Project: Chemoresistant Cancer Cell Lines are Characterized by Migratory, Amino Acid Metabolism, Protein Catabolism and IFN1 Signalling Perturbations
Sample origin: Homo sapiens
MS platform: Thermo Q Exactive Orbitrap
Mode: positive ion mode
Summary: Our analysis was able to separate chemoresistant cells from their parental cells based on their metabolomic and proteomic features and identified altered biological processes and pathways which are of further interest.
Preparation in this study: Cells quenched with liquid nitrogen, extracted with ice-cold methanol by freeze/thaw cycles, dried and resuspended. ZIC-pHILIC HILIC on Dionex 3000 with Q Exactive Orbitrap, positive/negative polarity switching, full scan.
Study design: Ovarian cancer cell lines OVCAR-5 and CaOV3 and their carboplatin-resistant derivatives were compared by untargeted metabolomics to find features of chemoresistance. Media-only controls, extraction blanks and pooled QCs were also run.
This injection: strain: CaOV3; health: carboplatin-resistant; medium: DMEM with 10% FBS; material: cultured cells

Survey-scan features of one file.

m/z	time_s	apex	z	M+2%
418.291	287	1.2e6	-	-
145.002	288	8.6e5	-	-
381.297	289	2.6e6	1	-
750.406	289	1.8e6	-	-
615.403	290	3.4e6	1	-
158.081	290	9.8e5	-	-
349.766	291	2.7e6	-	-
194.118	292	8.7e5	-	-
395.215	293	1.7e6	-	-
950.823	294	1.2e6	-	-
141.114	295	2.4e6	-	-
144.960	296	1.7e6	-	-
951.151	297	1.1e6	-	-
186.124	297	1.0e6	-	-
144.048	298	9.0e5	-	-
137.071	299	1.1e6	-	-
1069.668	299	9.1e5	-	-
224.128	299	8.7e5	-	-
130.050	300	9.2e5	-	-
144.938	300	9.0e5	-	-
950.928	300	2.0e6	-	-
156.077	300	1.0e6	-	-
357.088	301	3.3e6	-	-
380.164	302	2.0e6	-	-
348.773	302	1.2e6	-	-
144.994	304	2.7e6	-	-
145.004	307	2.3e6	-	-
144.967	307	1.9e6	-	-
147.002	307	9.4e5	-	-
147.978	308	1.5e6	-	-
95.061	309	1.0e6	-	-
112.087	310	3.0e6	-	-
238.915	312	1.3e6	-	-
234.077	313	3.4e6	-	-
146.990	313	1.0e6	-	-
123.964	315	1.5e6	-	-
121.966	319	3.1e6	-	-
234.919	320	5.3e6	-	-
145.027	320	1.2e6	-	-
145.979	320	3.3e6	-	-
144.960	321	1.1e6	-	-
144.935	322	1.1e6	-	-
91.054	324	9.5e5	-	-
145.030	325	1.0e6	-	-
144.994	328	2.8e6	-	-
144.992	328	2.1e6	-	-
144.963	328	2.1e6	-	-
145.005	328	1.7e6	-	-
115.095	329	4.4e6	-	-
221.194	329	1.1e6	-	-
185.129	329	1.1e6	-	-
210.899	329	9.4e5	-	-
192.102	329	9.3e5	-	-
184.061	330	1.3e6	-	-
211.108	333	3.6e6	-	-
144.973	333	2.7e6	-	-
144.960	333	2.1e6	-	-
146.958	333	8.6e5	-	-
206.139	335	3.9e6	1	-
354.120	335	2.5e6	-	-
104.071	335	1.6e6	-	-
105.034	335	9.5e5	-	-
375.099	338	2.1e6	-	-
192.139	338	1.0e6	-	-
180.066	339	4.9e6	-	-
144.066	339	2.4e6	-	-
128.071	339	1.7e6	-	-
144.963	339	2.1e6	-	-
144.998	339	1.7e6	-	-
168.123	339	1.0e6	-	-
146.961	339	9.3e5	-	-
174.076	341	2.0e6	-	-
144.102	341	8.6e5	-	-
196.884	342	1.4e6	-	-
144.970	343	2.9e6	-	-
146.968	343	1.3e6	-	-
146.993	346	1.2e6	-	-
130.159	347	9.9e5	-	-
247.173	348	4.9e6	1	-
285.816	348	2.0e6	-	-
310.130	348	1.1e6	-	-
146.962	348	9.2e5	-	-
279.159	348	8.7e5	-	-
147.000	349	9.3e5	-	-
328.842	355	4.2e6	-	-
690.616	359	9.0e5	-	-
144.963	359	1.3e6	-	-
144.938	359	1.1e6	-	-
281.820	364	3.0e6	-	-
146.993	365	9.7e5	-	-
414.781	369	2.6e6	-	-
283.818	372	3.9e6	-	-
104.071	373	1.1e6	-	-
150.055	376	9.1e5	-	-
267.145	380	2.2e6	-	-
204.123	380	1.1e6	-	-
162.059	381	1.2e6	-	-
610.386	382	1.2e6	-	-
168.123	383	1.3e6	-	-
144.963	386	9.1e5	-	-
